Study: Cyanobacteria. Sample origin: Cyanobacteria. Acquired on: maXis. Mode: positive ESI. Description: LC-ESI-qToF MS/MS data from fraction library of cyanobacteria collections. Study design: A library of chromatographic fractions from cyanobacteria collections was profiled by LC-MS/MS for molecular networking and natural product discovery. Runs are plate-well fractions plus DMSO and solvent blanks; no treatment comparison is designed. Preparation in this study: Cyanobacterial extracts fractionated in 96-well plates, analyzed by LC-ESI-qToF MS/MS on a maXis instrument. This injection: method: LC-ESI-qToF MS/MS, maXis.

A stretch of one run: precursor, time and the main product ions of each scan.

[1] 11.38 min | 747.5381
**vs [>50%]** 709.3762, 710.3795
**s [20-50%]** 105.0721, 233.1073, 397.2898, 467.2713, 610.3310, 611.0098, 711.3748
**m [5-20%]** 200.9493, 252.8792, 267.1111, 307.1781, 405.2958, 441.2558, 494.5476, 709.4409, 744.8344

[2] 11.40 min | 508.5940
**vs [>50%]** 226.9464, 271.3155, 441.2932, 469.3321, 506.5648
**s [20-50%]** 128.9568, 227.9519, 256.2755, 257.2921, 284.3119, 285.2885, 306.9306, 375.2262, 388.8390, 409.2202, 505.5058, 505.5551, 506.7506

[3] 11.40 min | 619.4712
**vs [>50%]** 617.4614
**s [20-50%]** 108.0140, 199.0042, 263.2090, 311.2872, 327.2341, 328.2342, 341.2151, 344.1297, 362.9181, 421.3188, 430.9246, 492.5482, 503.8827, 523.3912, 539.4265, 581.4885, 617.9221

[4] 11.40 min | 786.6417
**vs [>50%]** 718.6294
**s [20-50%]** 719.6314
**m [5-20%]** 146.1190, 226.9469, 237.9242, 297.2413, 362.9271, 440.1750, 446.8930, 710.6548, 720.6401, 740.6108
**w [<5%]** 294.9330, 314.2514, 498.9057, 621.4796, 719.7568, 782.5139

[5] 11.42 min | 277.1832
**vs [>50%]** 123.1275, 133.9752, 135.9313, 155.9561, 165.1579, 173.0437, 219.0969, 222.0051, 249.1429, 254.0869, 256.0578, 259.9934, 266.0619
**s [20-50%]** 254.0589

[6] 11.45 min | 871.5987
**vs [>50%]** 158.9658, 226.9504, 592.2647, 593.2728, 667.4540
**s [20-50%]** 362.9202, 427.4285, 430.9126, 533.2554, 534.2560, 566.8925, 594.2737, 595.2890
**m [5-20%]** 584.2462, 634.8963, 645.4192, 813.6060, 869.7106

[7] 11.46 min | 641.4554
**vs [>50%]** 413.2319
**s [20-50%]** 141.0565, 158.9681, 200.9493, 284.2634, 293.1688, 311.1964, 311.2911, 343.2234, 375.1688, 391.2343, 397.2864, 415.2297, 495.3461, 504.9964, 573.4385, 578.3486, 639.6727

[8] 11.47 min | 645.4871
**vs [>50%]** 391.2418
**s [20-50%]** 163.0336, 187.0379, 226.9487, 242.9196, 252.8701, 301.1630, 310.1824, 311.1952, 312.1978, 313.2118, 320.8662, 326.2175, 343.2257, 371.1548, 417.2648, 500.3956, 544.5520

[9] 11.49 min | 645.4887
**vs [>50%]** 327.2212, 391.2431, 417.2574
**s [20-50%]** 163.0377, 222.1246, 301.2050, 311.1992, 313.2205, 325.2115, 326.2216, 362.9231, 392.2585, 417.3098, 419.2678, 437.2774, 599.4481, 641.5905, 643.8814

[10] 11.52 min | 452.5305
**vs [>50%]** 187.0328, 200.8593, 200.9468, 213.1400, 226.9500, 228.9664, 229.2744, 242.2846, 256.2923, 270.8627, 281.2827, 352.7986, 354.8052, 414.2653, 449.3730, 450.3120, 450.4707, 450.7622

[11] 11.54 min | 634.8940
**vs [>50%]** 226.9486, 362.9246
**s [20-50%]** 158.9610, 430.9094, 498.8990
**m [5-20%]** 235.1322, 283.2577, 294.9371, 309.2796, 311.3042, 322.2107, 341.2073, 354.9461, 386.8575, 432.9176, 498.8414, 569.3798, 631.5436

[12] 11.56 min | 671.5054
**vs [>50%]** 417.2556, 669.4636
**s [20-50%]** 107.0088, 123.1138, 141.0508, 292.1940, 294.9358, 312.3164, 352.2140, 363.9495, 419.2681, 430.9249, 435.2896, 445.2861, 466.8232, 586.9609, 668.4579, 668.6172

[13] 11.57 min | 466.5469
**vs [>50%]** 464.5187
**s [20-50%]** 100.1050, 158.9677, 184.8958, 211.9290, 214.2534, 226.9481, 227.2609, 242.2847, 265.9572, 266.1195, 313.1541, 329.2477, 400.0193, 420.7748, 450.3165, 464.2723, 464.4740

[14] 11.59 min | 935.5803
**vs [>50%]** 226.9468, 504.2467, 534.2622, 535.2622, 552.2346, 579.2560, 865.5060, 866.5099
**s [20-50%]** 362.9134, 477.2597, 503.2413, 534.2169, 565.2421, 566.8835, 667.2638, 770.8462, 867.5126, 933.4877

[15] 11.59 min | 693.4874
**vs [>50%]** 226.9449, 413.2300, 439.2404
**s [20-50%]** 158.9614, 187.0325, 248.0970, 264.2667, 284.2131, 299.1960, 307.1915, 309.2847, 311.2888, 429.8047, 440.2372, 467.2596, 689.4706, 690.7868, 691.4526

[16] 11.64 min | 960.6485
**vs [>50%]** 158.9629, 226.9524, 560.2744, 632.3239, 718.3608, 719.3585
**s [20-50%]** 294.9347, 441.2968, 442.2988, 559.2677, 589.3126, 633.3237, 663.3387, 693.4457, 720.3778, 928.5909, 957.5052, 958.5344

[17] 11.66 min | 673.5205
**vs [>50%]** 671.4829
**m [5-20%]** 417.2514
**w [<5%]** 226.9500, 418.2577, 419.2755, 671.6194

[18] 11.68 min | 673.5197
**vs [>50%]** 671.4858
**s [20-50%]** 141.0513
**m [5-20%]** 158.9659, 163.0347, 174.9446, 200.9514, 226.9412, 301.1734, 391.2462, 417.2591, 419.2748, 540.9329, 582.6647, 607.2236, 656.5049, 669.4678, 669.9651, 670.4645

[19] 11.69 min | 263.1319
**vs [>50%]** 130.0806, 180.9903, 198.9511, 247.1708, 249.1115, 261.1306
**s [20-50%]** 194.9763, 259.9935, 261.1952

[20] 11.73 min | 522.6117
**vs [>50%]** 520.5850
**s [20-50%]** 124.0862, 172.1137, 207.0965, 216.9216, 254.2817, 280.3101, 330.8521, 518.5726, 519.8157
**m [5-20%]** 240.2677, 282.3127, 284.2960, 299.3331, 334.2676, 385.2766, 441.2975, 492.5616

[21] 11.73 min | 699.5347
**vs [>50%]** 226.9516, 430.9182
**s [20-50%]** 158.9614, 282.2826, 294.9331, 362.9323, 566.8888, 696.6564
**m [5-20%]** 265.2748, 345.1552, 443.2606, 494.5602, 498.9075, 634.8823, 634.9174, 678.6384, 696.4833, 697.6738

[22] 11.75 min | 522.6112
**vs [>50%]** 520.5892
**s [20-50%]** 185.8863, 216.9290, 226.9544, 253.1022, 254.2815, 270.3235, 287.3208, 311.3451, 320.8638, 362.9238, 434.2510, 440.3152, 489.3023
**m [5-20%]** 178.0442, 182.8917, 226.2495, 335.1741

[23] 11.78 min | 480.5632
**vs [>50%]** 240.2699, 259.2816, 426.4501, 436.4880, 441.2988
**s [20-50%]** 244.7642, 254.2760, 256.2682, 257.3016, 258.2763, 268.2960, 273.2064, 371.7151, 439.1159, 442.2980, 476.5510, 478.4995, 478.5300

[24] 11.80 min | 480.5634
**vs [>50%]** 441.2984
**s [20-50%]** 200.9556, 254.2718, 256.3006, 258.2801, 263.7174, 270.3130, 309.1611, 312.3289, 323.7079, 438.8667, 442.3008, 477.3563, 478.3265, 478.5366

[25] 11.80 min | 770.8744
**vs [>50%]** 226.9492
**s [20-50%]** 158.9631, 362.9279, 430.9133
**m [5-20%]** 163.0371, 176.9674, 227.9548, 235.1275, 294.9393, 299.0124, 346.1649, 363.0827, 460.8336, 468.2679, 498.9001, 566.8912, 634.8781, 702.8816

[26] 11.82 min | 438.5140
**vs [>50%]** 158.9626, 173.0234, 185.8943, 186.2201, 189.0118, 226.9445, 281.2299, 301.2021, 322.8599, 337.0934, 352.1080, 362.9312, 371.1647, 391.3476, 406.2160

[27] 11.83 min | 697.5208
**vs [>50%]** 158.9621, 226.9538, 430.9084
**s [20-50%]** 150.1165, 243.9497, 265.2680, 282.2751, 362.9206, 418.2542, 421.3127, 432.2333, 443.2700, 629.2323, 678.6219, 694.4257, 694.4757, 695.4832, 695.5615

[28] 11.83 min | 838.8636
**vs [>50%]** 226.9504
**s [20-50%]** 430.9139, 566.8890, 702.8653
**m [5-20%]** 149.0211, 158.9625, 215.1239, 291.1950, 294.9428, 301.2043, 329.0224, 362.9310, 472.8880, 495.5694, 583.2551, 617.5226, 634.8735, 703.8600

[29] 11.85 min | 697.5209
**vs [>50%]** 226.9557, 430.9164, 443.2713
**s [20-50%]** 158.9627, 163.0316, 227.9681, 282.2768, 319.0294, 327.1576, 362.9293, 417.2585, 418.2542, 498.9500, 566.8923, 627.4942, 693.4539, 694.4659, 695.4789

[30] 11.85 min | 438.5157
**vs [>50%]** 146.9071, 214.2549, 286.3018, 371.1644, 372.1750, 420.4091, 422.0471, 434.9342
**s [20-50%]** 282.3082

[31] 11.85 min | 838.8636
**vs [>50%]** 226.9497
**s [20-50%]** 362.9257, 430.9120, 566.8837, 583.2546, 702.8591
**m [5-20%]** 135.1157, 158.9641, 294.9370, 323.0378, 335.2604, 363.9319, 431.9062, 481.3162, 584.2606, 634.8619, 704.5094, 776.8456

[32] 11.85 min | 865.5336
**vs [>50%]** 226.9500
**s [20-50%]** 162.9351, 270.9813, 388.8816, 430.9131, 442.8860, 477.3508, 495.5794, 557.3671, 566.8923, 583.2488, 584.2560, 593.2744, 609.2650, 797.7655, 804.4129, 861.5453, 861.6903

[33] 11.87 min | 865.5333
**vs [>50%]** 226.9504, 430.9105, 441.2961, 498.8971, 583.2590, 584.2551, 609.2706, 861.6501
**s [20-50%]** 174.9553, 243.9399, 252.8673, 253.8748, 431.9055, 474.8887, 593.2823, 610.2886, 658.9252, 863.7664

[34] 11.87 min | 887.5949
**vs [>50%]** 609.2692
**s [20-50%]** 158.9653, 226.9500, 591.2587, 608.2612, 610.2723
**m [5-20%]** 362.9279, 459.2171, 494.5618, 547.2267, 548.2295, 549.2513, 550.2567, 584.8823, 593.2765, 611.2452, 816.5280, 821.6090

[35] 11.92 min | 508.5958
**vs [>50%]** 208.0565, 441.5018, 475.0442, 506.8100
**s [20-50%]** 176.0368, 227.0539, 243.0386, 257.2727, 305.1221, 307.0378, 371.3581, 391.4490, 401.4139, 441.3041, 441.3878, 465.2369, 470.0107, 506.7591

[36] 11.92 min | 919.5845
**vs [>50%]** 227.0612, 604.5558
**s [20-50%]** 159.0402, 346.3426, 477.4930, 495.8342, 503.4959, 506.5052, 506.6023, 535.5260, 552.5164, 578.5697, 579.5691, 591.5412, 788.2574, 854.9460, 902.0250, 918.0225

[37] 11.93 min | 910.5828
**vs [>50%]** 227.0607
**s [20-50%]** 494.8011, 583.5381, 703.2079, 839.8990
**m [5-20%]** 135.1163, 295.0842, 295.1172, 363.1057, 364.1059, 431.1230, 495.8052, 499.1396, 631.5582, 635.1788, 771.2258, 840.9223, 908.9271

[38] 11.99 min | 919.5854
**vs [>50%]** 227.0583, 477.4893, 518.4789, 563.5359, 578.5641
**s [20-50%]** 448.4436, 491.4802, 506.5094, 507.5189, 519.5148, 520.5261, 536.4987, 537.5027, 579.5602, 591.5443, 623.5847, 901.9860, 903.9949

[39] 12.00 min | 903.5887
**vs [>50%]** 227.0596
**s [20-50%]** 363.1009, 431.1178, 499.1401, 635.1795, 703.1976, 771.2128, 840.9044
**m [5-20%]** 159.0360, 307.3439, 520.4966, 567.1592, 567.5323, 593.5458, 837.0777, 839.8941, 871.9645, 891.0384

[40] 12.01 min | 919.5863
**vs [>50%]** 227.0591, 506.5068, 563.5322, 578.5666, 622.5770
**s [20-50%]** 431.1144, 476.4834, 477.4904, 503.4819, 507.5120, 518.4774, 535.4995, 536.4886, 564.5385, 579.5714, 609.5605, 901.9774, 918.0189

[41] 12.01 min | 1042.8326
**vs [>50%]** 227.0586
**s [20-50%]** 363.1006, 431.1189, 839.9017
**m [5-20%]** 99.0430, 100.0240, 159.0384, 353.0852, 364.0941, 373.1539, 494.8005, 495.8007, 703.1942, 771.2244, 839.2487, 902.6876, 907.2606, 907.9171

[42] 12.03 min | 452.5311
**vs [>50%]** 135.1274, 217.0266, 227.0588, 240.0428, 321.0183, 347.1533, 450.6951, 450.9698
**s [20-50%]** 191.0755, 221.2171, 252.9912, 261.1503, 272.2755, 343.2916, 350.9807, 396.1688, 442.8808, 449.6729

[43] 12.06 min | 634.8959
**vs [>50%]** 227.0583, 363.1017, 431.1206
**s [20-50%]** 159.0370
**m [5-20%]** 91.0205, 182.8445, 229.0715, 295.0810, 296.0817, 364.0990, 432.1296, 439.7195, 499.1394, 501.1447, 543.9783, 577.5455, 599.6579, 631.7109

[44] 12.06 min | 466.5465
**vs [>50%]** 121.0243, 301.2805, 353.9749, 399.4888, 464.7386, 464.7850
**s [20-50%]** 91.0178, 159.0397, 184.9774, 227.0585, 330.1268, 431.1121

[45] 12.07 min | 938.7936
**vs [>50%]** 227.0591, 363.1026, 431.1212, 503.4779, 924.9833, 936.0104
**s [20-50%]** 476.4891, 499.1401, 521.4960, 543.4601, 586.5304, 587.5184, 613.5353, 643.5607, 866.9152, 867.9467, 897.9927, 923.9637

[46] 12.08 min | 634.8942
**vs [>50%]** 227.0603, 363.1023, 431.1178
**s [20-50%]** 159.0398
**m [5-20%]** 143.0033, 200.0819, 228.0656, 295.0806, 364.1004, 432.1202, 443.1703, 499.1386, 499.2301, 567.1622, 569.6514, 599.1785, 631.7480, 632.8259

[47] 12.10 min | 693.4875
**vs [>50%]** 159.0422, 227.0588, 613.7737, 691.1224, 691.7960
**s [20-50%]** 157.0600, 303.0315, 382.0947, 395.4724, 421.0771, 421.1096, 431.1242, 437.4347, 438.7223, 458.1434, 619.7065, 627.7911, 690.1216

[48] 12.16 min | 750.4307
**vs [>50%]** 709.7213, 710.7253, 711.7208
**s [20-50%]** 227.0584, 693.6809, 712.7260, 748.2131
**m [5-20%]** 187.1199, 295.0891, 431.1391, 494.7776, 494.8044, 499.1323, 711.8260, 713.7264, 747.2035, 747.8790, 748.9166

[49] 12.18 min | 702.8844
**vs [>50%]** 227.0592, 431.1205
**s [20-50%]** 159.0382, 363.0993, 499.1410, 567.1578
**m [5-20%]** 228.0634, 345.3273, 369.2419, 417.3960, 447.5143, 495.5803, 535.5880, 568.1703, 634.7538, 669.8188, 699.8430, 700.8265

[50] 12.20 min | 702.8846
**vs [>50%]** 227.0605, 363.0978, 431.1221
**s [20-50%]** 159.0391, 499.1396
**m [5-20%]** 127.0369, 159.1754, 193.2367, 345.3229, 427.4455, 432.1244, 495.8101, 567.1604, 568.1666, 635.1854, 699.3259, 699.8572, 700.8546

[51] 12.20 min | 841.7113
**vs [>50%]** 227.0583, 431.1226
**s [20-50%]** 159.0384, 567.1572, 583.5386, 839.8976
**m [5-20%]** 363.0967, 511.4344, 568.1497, 569.1620, 584.5411, 585.7379, 617.8032, 621.6662, 636.2008, 703.1976, 838.9808, 840.0052

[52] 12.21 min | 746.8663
**vs [>50%]** 709.7227
**s [20-50%]** 710.7269
**m [5-20%]** 227.0658, 363.1005, 494.8051, 693.6871, 711.7236
**w [<5%]** 52.0749, 91.0216, 205.0861, 494.5487, 521.4857, 526.4591, 743.9178, 744.9651

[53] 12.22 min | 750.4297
**vs [>50%]** 709.7225, 711.7234
**s [20-50%]** 710.7252
**m [5-20%]** 227.0576, 695.6819, 712.7285
**w [<5%]** 693.6818, 713.7295, 748.2073

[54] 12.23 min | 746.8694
**vs [>50%]** 709.7225
**s [20-50%]** 710.7258
**m [5-20%]** 227.0575, 711.7247

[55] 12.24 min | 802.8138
**vs [>50%]** 227.0594
**m [5-20%]** 146.1869, 159.0391, 161.1684, 185.9752, 224.0960, 228.0630, 295.0804, 355.4374, 421.0159, 431.1202, 457.4622, 470.4977, 669.4948, 683.9437, 693.1849, 709.7375, 733.0322

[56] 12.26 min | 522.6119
**vs [>50%]** 520.8318
**s [20-50%]** 184.9719, 227.0620, 252.9998, 323.0071, 349.3083, 435.9827, 442.5083, 464.7332, 482.2208, 494.7785, 505.3606, 519.8064, 520.1057

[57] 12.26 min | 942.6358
**vs [>50%]** 227.0564
**s [20-50%]** 159.0397, 214.1941, 295.0686, 363.1016, 494.8033, 527.4985, 556.4887, 571.5210, 632.6172, 635.1776, 703.1885, 736.1937, 870.9764, 897.9911, 899.6645, 915.6486, 924.0046

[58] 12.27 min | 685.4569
**vs [>50%]** 421.0253, 429.2865

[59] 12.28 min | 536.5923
**vs [>50%]** 159.0320, 190.9627, 200.9612, 227.0635, 235.2459, 266.0908, 349.0811, 364.1028, 367.0376, 371.3477, 379.9957, 482.7825, 492.7816, 493.7689, 495.5355, 533.5851, 533.8381, 534.0865

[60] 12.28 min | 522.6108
**vs [>50%]** 520.8330
**s [20-50%]** 146.1798, 159.0345, 185.0692, 227.0768, 247.1330, 338.0041, 363.0955, 366.3590, 389.0285, 453.5439, 475.5070, 493.7954, 518.8438, 519.5741, 519.6740
**m [5-20%]** 272.9821, 321.0133

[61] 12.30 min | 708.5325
**vs [>50%]** 495.3848, 551.4583, 663.6128
**s [20-50%]** 439.3029, 496.3854, 552.4619, 607.5319, 664.6140
**m [5-20%]** 152.1779, 227.0024, 384.2296, 439.6617, 497.3817, 553.4553, 554.4714, 608.5367, 665.6115, 705.6072

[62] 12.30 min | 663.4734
**vs [>50%]** 227.0027, 439.3080, 495.3839, 496.3823, 552.4576, 607.5331, 661.6055
**s [20-50%]** 148.0417, 158.9998, 252.9394, 363.0121, 383.2249, 431.0216, 440.3105, 459.9801, 551.4578, 551.4926, 608.5408

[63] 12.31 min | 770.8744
**vs [>50%]** 227.0043
**s [20-50%]** 158.9989, 417.1088, 499.0181
**m [5-20%]** 90.9955, 93.0731, 108.1037, 109.1104, 189.2256, 200.0385, 345.2438, 363.0104, 431.0187, 473.1843, 501.0352, 567.0220, 665.5862, 685.5955

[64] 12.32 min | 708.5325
**vs [>50%]** 495.2660, 551.3266, 663.4529
**s [20-50%]** 439.2014, 496.2686, 552.3281, 607.3923, 664.4585
**m [5-20%]** 158.9618, 362.9202, 383.1374, 440.1982, 497.2703, 608.3953, 665.4529, 705.1316, 705.4240, 706.4747

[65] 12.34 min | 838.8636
**vs [>50%]** 226.9507
**s [20-50%]** 362.9285, 566.8925, 634.8735, 702.8647
**m [5-20%]** 158.9645, 175.1219, 200.9442, 227.9560, 294.9435, 430.9113, 498.9090, 533.2657, 551.5005, 583.2517, 584.2588, 770.8574, 835.5778

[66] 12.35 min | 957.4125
**vs [>50%]** 226.9506, 685.4401
**s [20-50%]** 158.9624, 294.9401, 686.4460
**m [5-20%]** 227.9544, 243.1729, 293.1505, 294.1815, 295.9433, 297.2335, 561.3081, 572.1776, 687.4386, 718.3551, 719.3485, 726.4605, 953.6708

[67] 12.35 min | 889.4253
**vs [>50%]** 226.9513
**s [20-50%]** 158.9641
**m [5-20%]** 222.1128, 225.1193, 227.9502, 228.1197, 297.1772, 409.0124, 413.2944, 421.2591, 452.8230, 562.4073, 566.8767, 685.4351, 686.4412, 686.9606, 687.4302, 887.5609

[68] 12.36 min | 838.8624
**vs [>50%]** 226.9502
**s [20-50%]** 175.1216, 430.9132, 566.8893
**m [5-20%]** 158.9626, 177.1367, 178.1604, 179.1148, 294.9348, 362.9246, 432.9274, 498.9021, 510.8379, 567.8940, 583.2564, 634.8704, 702.8664, 770.8470

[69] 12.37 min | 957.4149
**vs [>50%]** 226.9516
**s [20-50%]** 158.9624, 294.9380, 685.4343
**m [5-20%]** 293.1996, 311.9272, 419.3159, 430.9179, 437.1784, 498.9121, 566.8897, 674.3043, 675.3033, 686.4326, 718.3521, 797.0683, 872.5856, 953.5800

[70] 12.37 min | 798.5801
**vs [>50%]** 136.1094
**s [20-50%]** 137.1088, 158.9646, 226.9512, 685.4357
**m [5-20%]** 134.0720, 134.0881, 135.0879, 137.0801, 320.8754, 467.3070, 467.7973, 495.5634, 498.9032, 634.8774, 686.4362, 687.4652, 795.5336

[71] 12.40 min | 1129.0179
**vs [>50%]** 466.5326
**s [20-50%]** 467.5363
**m [5-20%]** 158.9608, 226.9496, 243.9362, 284.0898, 405.2241, 462.3927, 463.3219, 468.5348, 488.8818, 498.9001, 566.8771, 685.4333, 927.8166, 991.7949, 1037.8943, 1059.8105

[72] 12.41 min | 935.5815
**vs [>50%]** 503.2417
**s [20-50%]** 226.9476, 277.1761, 607.2503
**m [5-20%]** 362.9202, 430.9129, 504.2454, 566.8895, 579.2686, 606.2701, 608.2599, 609.2643, 685.4295, 693.2861, 694.2969, 865.5048, 931.6097, 933.4879

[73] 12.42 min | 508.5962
**vs [>50%]** 109.0986, 227.9790, 240.9146, 256.2517, 270.3086, 371.1608, 441.2967, 467.5468, 478.2678, 490.5552, 505.3224, 505.4924, 506.5686
**s [20-50%]** 257.2642, 257.3106, 439.1556, 442.9856, 467.9514

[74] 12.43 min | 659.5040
**vs [>50%]** 184.8990, 226.9470, 418.2770, 456.8263, 494.5530, 495.2660, 515.8964, 524.8394, 552.3313, 558.5560, 567.8707, 657.3922
**s [20-50%]** 333.2405, 383.1523, 457.8374, 549.4863, 656.4893, 657.4789
